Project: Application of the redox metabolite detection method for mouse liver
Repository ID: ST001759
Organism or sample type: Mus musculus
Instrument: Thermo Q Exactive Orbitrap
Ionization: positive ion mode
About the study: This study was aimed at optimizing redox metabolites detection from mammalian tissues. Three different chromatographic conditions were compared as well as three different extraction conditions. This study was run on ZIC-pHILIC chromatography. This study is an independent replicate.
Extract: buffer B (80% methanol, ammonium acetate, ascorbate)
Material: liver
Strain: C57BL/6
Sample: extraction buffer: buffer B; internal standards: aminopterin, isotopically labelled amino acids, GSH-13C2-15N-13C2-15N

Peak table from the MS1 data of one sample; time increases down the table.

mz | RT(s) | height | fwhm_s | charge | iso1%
546.463 | 488 | 2.3e4 | 17 | - | -
131.082 | 490 | 1.7e5 | 17 | - | -
334.186 | 490 | 1.4e5 | 14 | - | -
759.572 | 490 | 8.7e4 | 9 | - | -
141.051 | 490 | 5.2e4 | 137 | - | -
761.586 | 490 | 3.9e4 | 9 | - | -
115.964 | 490 | 3.2e4 | 15 | - | -
122.060 | 490 | 2.8e4 | 21 | - | -
759.221 | 490 | 2.7e4 | 11 | - | -
211.181 | 490 | 2.7e4 | 27 | - | -
194.175 | 490 | 2.4e4 | 11 | - | -
159.157 | 490 | 2.4e4 | 18 | - | -
557.246 | 490 | 2.3e4 | 12 | - | -
192.113 | 490 | 2.2e4 | 12 | - | -
168.077 | 491 | 7.1e4 | 15 | - | -
132.077 | 491 | 5.2e4 | 18 | - | -
127.087 | 491 | 5.1e4 | 62 | - | -
218.139 | 491 | 3.1e4 | 23 | - | -
182.165 | 491 | 3.0e4 | 11 | - | -
262.166 | 491 | 2.6e4 | 12 | - | -
144.175 | 491 | 2.4e4 | 11 | - | -
246.181 | 493 | 3.6e4 | 14 | - | -
221.139 | 493 | 3.4e4 | 23 | - | -
240.033 | 493 | 3.0e4 | 11 | - | -
102.055 | 493 | 2.7e4 | 36 | - | -
354.992 | 493 | 2.6e4 | 8 | - | -
364.342 | 493 | 2.4e4 | 15 | - | -
596.077 | 494 | 1.6e5 | 12 | - | -
203.015 | 494 | 8.0e4 | 12 | - | -
164.067 | 494 | 8.0e4 | 42 | - | -
618.058 | 494 | 6.2e4 | 12 | - | -
854.158 | 494 | 5.6e4 | 12 | - | -
256.010 | 494 | 4.4e4 | 12 | - | -
129.102 | 494 | 4.1e4 | 60 | - | -
169.170 | 494 | 2.5e4 | 9 | - | -
113.071 | 494 | 2.5e4 | 23 | - | -
202.990 | 496 | 6.0e4 | 14 | - | -
357.213 | 496 | 3.6e4 | 29 | - | -
207.057 | 496 | 2.9e4 | 18 | - | -
226.097 | 496 | 2.6e4 | 21 | - | -
